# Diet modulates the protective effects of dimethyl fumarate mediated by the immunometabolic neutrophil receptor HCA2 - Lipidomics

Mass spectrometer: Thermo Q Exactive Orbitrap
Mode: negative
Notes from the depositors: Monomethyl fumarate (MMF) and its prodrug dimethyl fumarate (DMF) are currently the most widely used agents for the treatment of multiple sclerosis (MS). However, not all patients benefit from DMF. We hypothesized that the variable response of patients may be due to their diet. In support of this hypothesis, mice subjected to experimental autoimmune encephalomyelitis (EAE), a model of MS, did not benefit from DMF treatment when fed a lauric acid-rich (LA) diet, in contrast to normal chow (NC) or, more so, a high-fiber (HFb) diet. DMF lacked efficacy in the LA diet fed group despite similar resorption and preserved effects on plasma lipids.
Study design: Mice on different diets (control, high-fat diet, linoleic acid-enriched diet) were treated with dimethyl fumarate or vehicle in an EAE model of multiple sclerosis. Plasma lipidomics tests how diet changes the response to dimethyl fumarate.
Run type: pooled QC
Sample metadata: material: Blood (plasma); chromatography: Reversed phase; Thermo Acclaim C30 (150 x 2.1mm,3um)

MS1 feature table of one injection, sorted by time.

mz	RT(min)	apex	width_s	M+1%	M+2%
846.565	14.77	1.8e5	18	50	20
1537.551	14.77	1.5e5	23	72	38
1267.605	14.77	1.5e5	21	-	-
1323.559	14.77	1.4e5	23	-	-
894.663	14.77	1.3e5	23	55	-
1348.607	14.77	1.1e5	19	-	-
1391.546	14.77	1.0e5	21	-	-
824.664	14.77	9.1e4	10	42	-
1459.535	14.77	8.9e4	26	-	-
1605.540	14.77	8.1e4	25	92	-
1325.559	14.77	7.6e4	32	-	-
802.563	14.77	7.3e4	100	-	-
1393.549	14.77	6.6e4	32	-	-
1551.567	14.77	6.4e4	22	-	-
1461.535	14.77	6.2e4	28	-	-
704.561	14.77	5.8e4	6	-	-
735.504	14.77	4.8e4	141	-	-
1309.622	14.77	4.6e4	14	-	-
1419.570	14.77	4.5e4	26	-	-
1361.625	14.77	4.1e4	19	-	-
1211.629	14.80	2.0e5	21	59	25
2146.256	14.80	1.5e5	14	168	80
1146.614	14.80	1.4e5	21	58	-
1214.600	14.80	1.4e5	19	65	-
1483.587	14.80	1.3e5	21	45	-
1282.586	14.80	9.7e4	20	-	-
1123.609	14.80	9.0e4	15	67	-
1275.551	14.80	8.9e4	15	75	-
1156.671	14.80	8.3e4	15	76	-
2137.229	14.80	7.7e4	12	-	-
1350.574	14.80	7.5e4	23	78	-
1105.663	14.80	7.4e4	14	78	-
1259.582	14.80	7.3e4	17	67	-
1191.596	14.80	7.0e4	17	-	-
1173.652	14.80	6.8e4	15	88	-
668.519	14.80	6.6e4	123	-	-
1527.518	14.80	6.3e4	29	-	-
742.540	14.80	6.2e4	16	-	-
2025.301	14.80	6.1e4	12	-	-
2093.280	14.80	6.0e4	14	-	-
1486.547	14.80	5.6e4	28	-	-
1619.552	14.80	5.3e4	22	-	-
1327.567	14.80	5.3e4	17	-	-
1953.256	14.80	5.3e4	12	-	-
842.628	14.80	5.0e4	17	-	-
1337.575	14.80	4.7e4	15	-	-
968.419	14.80	4.5e4	13	-	-
1377.611	14.80	4.1e4	14	-	-
1272.563	14.80	4.0e4	15	-	-
941.639	14.80	3.6e4	14	-	-
1674.529	14.80	3.4e4	24	-	-
1289.571	14.80	3.4e4	15	-	-
847.647	14.84	3.9e5	14	49	42
1618.878	14.84	3.9e5	13	91	42
939.679	14.84	3.4e5	14	50	15
1942.297	14.84	3.3e5	14	113	79
915.635	14.84	3.2e5	15	67	40
983.622	14.84	2.8e5	15	54	42
2010.282	14.84	2.8e5	14	118	63
1143.641	14.84	2.7e5	15	53	18
1007.666	14.84	2.6e5	15	64	-
1003.607	14.84	2.4e5	14	60	33
874.667	14.84	2.3e5	15	75	-
2078.271	14.84	1.8e5	14	135	107
1255.570	14.84	1.7e5	20	56	38
1686.867	14.84	1.7e5	13	97	32
1010.639	14.84	1.6e5	17	69	-
1340.761	14.84	1.5e5	8	-	-
2295.568	14.84	1.5e5	10	167	100
293.176	14.84	1.5e5	28	-	-
1071.593	14.84	1.4e5	17	69	43
1272.273	14.84	1.3e5	8	137	-
1139.581	14.84	1.3e5	17	57	53
1170.290	14.84	1.1e5	10	128	-
901.704	14.84	1.1e5	15	77	-
2755.957	14.84	1.0e5	10	-	-
1306.766	14.84	1.0e5	10	-	-
2363.556	14.84	9.8e4	10	99	-
1238.275	14.84	9.7e4	10	174	-
920.676	14.84	9.3e4	17	-	-
1017.621	14.84	8.7e4	13	-	-
1205.289	14.84	8.1e4	13	-	-
2001.252	14.84	7.5e4	13	-	-
798.599	14.84	7.4e4	13	57	-
936.632	14.84	6.9e4	17	63	-
1865.281	14.84	6.8e4	13	-	-
1755.859	14.84	6.5e4	13	-	-
969.689	14.84	6.4e4	14	-	-
1343.543	14.84	6.4e4	19	84	-
1009.624	14.84	5.5e4	12	-	-
1002.607	14.84	5.3e4	19	-	-
1070.592	14.84	5.1e4	13	-	-
650.611	14.84	4.6e4	13	-	-
497.168	14.84	4.4e4	41	-	-
696.615	14.84	3.9e4	15	-	-
1463.543	14.84	3.5e4	19	-	-
1405.566	14.84	3.4e4	17	-	-
1480.522	14.84	3.3e4	20	-	-
730.576	14.89	3.2e5	11	33	-
1051.610	14.89	3.1e5	15	47	44
